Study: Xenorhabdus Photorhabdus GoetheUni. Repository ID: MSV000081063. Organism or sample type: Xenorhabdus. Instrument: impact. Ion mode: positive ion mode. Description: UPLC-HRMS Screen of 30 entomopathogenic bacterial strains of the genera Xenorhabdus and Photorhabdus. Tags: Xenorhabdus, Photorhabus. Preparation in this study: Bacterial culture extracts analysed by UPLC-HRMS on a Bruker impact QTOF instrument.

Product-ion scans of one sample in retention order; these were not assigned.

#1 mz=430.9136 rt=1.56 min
mz,intensity
429.316,18
413.000,18
406.026,15
383.138,15
369.151,20
342.079,15
329.049,14
326.174,22
316.086,16
310.167,14
294.936,14
260.839,14
254.112,18
252.878,15
243.025,18
224.946,15
220.050,18
218.936,17
217.082,14
212.048,14
197.067,15
196.018,14
195.110,18
185.150,15
185.077,89
180.020,20
179.017,15
173.104,15
173.058,15
165.979,15
150.063,17
149.022,100
141.100,37
133.086,14
130.063,29
97.099,16

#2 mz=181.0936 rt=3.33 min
mz,intensity
181.097,98
153.102,12
153.062,3
126.968,3
126.073,7
125.103,4
125.070,100
120.080,4
113.962,4
113.033,4
112.060,4
109.072,4
98.058,10
97.968,14
97.073,7

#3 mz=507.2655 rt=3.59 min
mz,intensity
507.266,100
505.273,1
504.293,3
503.263,1
499.260,1
488.282,2
438.734,1
434.711,1
434.212,1
420.220,2
396.198,1
395.208,1
386.686,1
386.186,1
385.686,1
377.191,1
372.194,1
371.690,2
320.167,1
314.172,2
312.162,1
267.164,1
266.162,3
248.149,1
245.167,3
245.128,2
244.165,13
244.131,1
226.154,3
217.121,2
147.112,2
138.064,1
129.101,6
115.085,1
110.069,16
101.104,1

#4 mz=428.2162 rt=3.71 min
mz,intensity
428.217,12
423.216,7
422.882,30
422.213,100
414.701,3
397.167,5
381.173,6
380.673,17
380.171,41
366.174,5
363.179,4
356.181,11
324.654,7
323.830,5
316.142,5
315.170,5
314.831,5
314.171,19
302.144,5
296.159,9
269.107,10
217.118,24
183.148,3
110.070,3
104.052,4
101.069,4

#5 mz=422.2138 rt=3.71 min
mz,intensity
420.218,23
419.720,32
419.186,11
418.889,15
418.238,23
417.234,11
416.898,13
416.229,96
405.739,11
374.713,12
371.696,29
371.193,59
338.847,13
314.171,30
308.847,11
296.165,15
282.110,14
275.168,14
266.120,11
251.150,23
244.130,12
239.151,11
217.117,49
213.122,13
211.146,11
203.101,17
200.139,19
185.130,13
183.150,11
157.133,21
150.026,14
149.022,100
129.101,35
127.147,43
120.079,12
110.070,12

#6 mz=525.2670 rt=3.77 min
mz,intensity
315.174,17
314.171,100
244.129,17
218.121,4
217.118,37
211.144,11
183.149,10
147.075,4
126.053,3

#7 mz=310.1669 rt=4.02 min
mz,intensity
310.169,3
308.103,15
300.172,4
286.166,5
279.116,7
251.121,12
247.087,4
246.132,3
245.167,10
245.151,8
245.129,12
244.165,100
244.129,4
226.155,11
218.137,3
217.133,24
195.113,3
181.076,7
147.111,26
147.075,3
130.085,8
130.050,5
129.101,19
120.079,13
110.069,4
106.047,4
105.054,4
104.051,75
101.106,4

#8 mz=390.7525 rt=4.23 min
mz,intensity
390.755,3
382.210,4
381.710,11
381.206,28
341.255,14
332.207,4
332.174,8
331.673,23
323.244,4
310.211,6
310.169,5
295.682,4
286.823,3
245.132,13
244.164,4
244.129,100
227.102,12
213.160,4
213.122,3
211.145,7
197.165,4
197.128,5
185.164,4
183.149,7
181.132,6
169.133,7
147.075,28
130.048,7
129.101,18
120.080,6
116.069,4
115.084,4
110.069,4

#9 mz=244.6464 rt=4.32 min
mz,intensity
243.114,6
241.945,5
241.092,6
235.117,9
233.140,7
223.112,5
217.134,7
212.179,6
198.083,6
197.127,5
196.077,7
195.091,8
195.056,6
185.100,6
183.094,7
181.126,7
180.081,6
174.135,6
169.107,5
168.102,6
168.078,6
158.058,11
157.100,8
155.077,7
154.073,36
153.063,6
147.080,5
134.090,5
131.064,7
130.064,100
128.109,9
121.081,7
120.079,55
110.070,31
107.047,7
96.936,6

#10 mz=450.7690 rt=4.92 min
mz,intensity
450.770,90
447.317,58
429.307,100
428.308,24
411.299,27
394.728,19
394.229,60
376.239,25
365.217,30
352.263,16
346.200,42
345.701,53
341.218,31
322.695,30
287.134,53
270.109,19
245.128,33
244.129,69
230.112,21
229.153,27
226.120,16
217.133,33
213.160,35
212.104,30
211.143,24
197.128,21
185.164,43
183.148,35
169.133,26
167.082,16
147.074,27
129.101,37
120.079,28
116.069,57
110.070,32
104.050,18

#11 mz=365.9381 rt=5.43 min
mz,intensity
365.937,62
360.264,7
357.269,4
356.936,8
338.226,4
337.222,18
299.161,3
252.135,6
245.128,11
244.127,4
240.170,4
229.155,14
217.134,10
183.149,11
155.081,13
129.101,11
117.073,6
116.069,100

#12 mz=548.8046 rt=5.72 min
mz,intensity
542.408,4
541.907,6
541.409,13
507.260,4
420.222,5
419.726,6
399.200,4
366.221,4
365.218,22
361.275,3
360.191,5
338.223,3
337.223,18
326.208,11
316.150,5
263.139,15
252.133,6
245.127,11
244.130,3
235.143,19
232.101,7
231.098,65
230.113,100
229.154,6
217.134,7
215.138,3
213.087,12
211.143,8
183.149,10
155.080,5
136.075,12
116.069,5

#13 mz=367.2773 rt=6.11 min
mz,intensity
367.278,100
365.266,3
362.277,2
361.943,8
361.273,23
360.269,9
359.940,3
356.936,3
355.932,2
355.271,5
354.265,3
352.262,2
345.183,4
344.229,2
287.208,12
281.203,2
275.209,7
267.122,3
257.197,6
235.126,2
234.135,3
233.131,8
229.154,3
216.133,3
156.101,3
147.111,7
135.115,3
130.103,3
130.085,5
129.101,39
116.069,15
107.047,3

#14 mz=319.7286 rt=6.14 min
mz,intensity
213.139,5
212.175,5
209.107,3
196.111,4
141.112,4
131.067,11
130.064,100
128.105,6
124.086,6
99.090,17
98.082,3

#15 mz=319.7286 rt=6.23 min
mz,intensity
213.139,6
212.175,3
156.100,5
131.067,8
130.064,100
129.101,24
128.105,3
120.080,4
107.047,4
99.090,14

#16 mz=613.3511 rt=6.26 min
mz,intensity
613.351,24
611.350,7
609.338,5
559.297,6
555.819,5
500.296,14
499.797,52
499.295,100
461.290,5
455.265,4
442.263,12
441.765,24
427.762,6
395.263,5
385.223,7
365.219,6
360.193,6
337.223,4
326.208,15
296.197,9
287.152,5
246.117,7
245.113,37
244.129,7
230.159,6
230.114,28
229.154,27
229.119,10
215.140,7
212.103,20
211.144,10
201.123,44
199.144,5
183.149,6
130.063,6
116.069,63

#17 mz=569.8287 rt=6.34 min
mz,intensity
547.292,10
474.744,8
471.262,5
470.762,10
455.264,8
409.290,5
400.219,6
399.204,5
383.229,10
365.218,13
359.202,6
358.197,14
337.224,9
326.207,7
312.227,8
303.171,14
275.174,10
263.137,7
245.113,52
244.130,15
243.132,6
231.116,14
230.157,6
230.114,100
229.153,35
227.102,8
217.136,8
215.139,19
213.160,16
199.143,7
185.164,6
183.149,11
171.150,10
132.099,9
120.079,7
116.069,14

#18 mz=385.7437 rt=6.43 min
mz,intensity
376.221,4
342.181,17
324.190,5
314.183,5
298.211,15
296.196,10
294.179,4
280.203,5
279.171,4
277.155,6
245.164,4
245.128,6
229.154,5
217.133,10
200.149,4
199.144,51
198.134,3
197.128,21
195.111,6
188.143,9
184.139,20
172.116,3
171.149,40
169.133,14
167.118,6
132.100,29
132.079,3
130.065,5
129.100,7
126.053,11
121.082,7
120.079,100
116.069,6
103.053,4
98.058,9

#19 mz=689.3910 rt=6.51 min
mz,intensity
687.349,24
686.387,20
686.329,19
583.324,23
541.908,20
456.318,36
452.286,30
428.217,23
424.292,21
361.196,24
360.190,47
345.190,19
344.180,39
341.183,45
326.209,85
325.223,22
314.167,22
284.127,19
254.149,21
245.123,36
244.128,68
230.114,91
229.154,100
227.103,24
217.132,19
217.120,22
215.139,33
213.123,19
211.143,31
187.106,23
183.150,31
176.111,19
155.080,22
133.059,25
120.079,26
116.069,46

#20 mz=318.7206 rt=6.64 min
mz,intensity
316.146,5
305.232,5
298.135,8
269.189,4
227.117,5
212.176,7
192.150,25
182.155,5
180.132,5
179.064,5
176.122,5
175.123,14
159.064,5
159.045,9
158.062,7
154.105,4
152.141,7
147.113,11
146.058,6
145.077,4
144.042,5
139.086,6
133.065,4
131.066,5
130.103,7
130.085,9
130.064,100
129.101,69
128.068,9
113.105,7
111.090,8
107.049,6
103.053,5
102.090,5
99.089,6
96.078,4

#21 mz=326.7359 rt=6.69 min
mz,intensity
227.154,5
212.175,3
141.112,3
131.067,9
130.064,100
128.105,3
99.090,12

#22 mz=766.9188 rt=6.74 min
mz,intensity
764.386,9
682.390,6
609.349,6
608.348,18
607.344,60
584.330,13
583.322,49
509.279,21
508.276,70
480.282,18
473.276,9
472.292,4
472.242,5
455.265,9
410.211,11
409.208,43
383.226,5
381.214,15
367.268,4
345.184,16
344.181,100
342.181,10
326.207,6
310.140,11
296.196,7
268.202,5
247.131,6
245.116,7
244.131,11
230.114,6
229.155,13
229.119,7
227.102,18
215.137,7
213.123,4
169.134,9

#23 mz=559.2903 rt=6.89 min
mz,intensity
559.290,28
395.218,3
394.212,11
376.201,9
366.214,3
360.192,4
314.158,4
313.155,18
248.146,9
247.144,47
231.149,6
229.151,9
229.134,11
183.149,4
166.086,5
136.074,4
130.104,6
130.064,16
129.101,100
120.079,42
116.069,6

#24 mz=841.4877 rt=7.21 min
mz,intensity
841.493,100
824.468,1
554.302,2
536.288,2
526.302,1
488.318,1
456.230,2
455.265,1
455.227,6
438.219,1
437.219,4
411.201,2
365.221,1
355.187,1
354.179,6
344.184,1
326.188,3
288.203,1
288.135,2
271.177,1
270.124,1
245.114,2
244.130,1
230.112,1
229.154,2
227.103,1
225.101,1
215.138,1
213.125,1
211.147,1
175.118,7
159.091,2
158.092,5
130.065,1
116.069,1
112.084,1

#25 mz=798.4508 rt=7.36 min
mz,intensity
798.454,51
681.397,6
474.280,27
473.276,100
377.225,5
376.224,14
360.191,6
342.180,5
327.190,11
326.187,68
299.194,18
298.191,99
279.168,6
245.128,7
244.131,4
229.155,5
217.134,6
215.140,4
200.125,5
199.122,43
120.080,4

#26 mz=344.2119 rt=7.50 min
mz,intensity
344.211,12
228.157,13
227.154,100
207.080,4
200.125,4
199.123,25
198.114,3
185.107,5
171.092,10
129.102,5
110.094,3

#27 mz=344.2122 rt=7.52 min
mz,intensity
344.212,13
235.075,6
228.157,12
227.154,100
207.080,9
199.123,25
198.116,5
185.107,3
171.092,7
130.063,6
129.101,5
107.048,3

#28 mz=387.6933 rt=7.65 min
mz,intensity
320.118,4
303.116,3
302.108,8
284.096,11
274.128,8
267.168,4
266.126,5
265.122,100
228.138,4
209.093,7
142.115,7
141.113,68
140.067,8
132.079,10
131.069,11
130.064,60
112.086,7

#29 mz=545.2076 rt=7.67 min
mz,intensity
545.209,9
542.338,5
541.842,5
433.140,7
417.153,5
416.151,21
415.143,47
413.146,6
409.294,8
320.086,7
319.088,6
318.076,17
317.072,5
302.080,12
301.124,10
301.075,50
300.121,100
300.067,33
299.062,5
270.021,7
269.132,15
268.130,74
264.099,6
255.033,11
246.145,5
245.112,13
229.154,8
228.137,10
148.038,7
143.033,7
133.084,10
131.069,14
130.064,68
129.100,7
116.068,8
101.059,5

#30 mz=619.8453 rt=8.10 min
mz,intensity
584.325,12
583.327,19
309.192,11
285.196,16
279.179,8
250.159,8
246.115,8
245.113,84
235.156,15
227.134,9
221.137,20
197.129,10
191.125,10
190.120,19
177.112,79
175.115,16
175.096,7
173.117,9
168.107,18
160.110,8
158.092,7
153.099,7
151.084,8
147.102,11
146.092,42
133.085,100
131.087,34
131.069,12
129.089,9
124.079,43
117.090,9
109.074,12
103.073,9
102.066,41
101.067,9
101.058,10
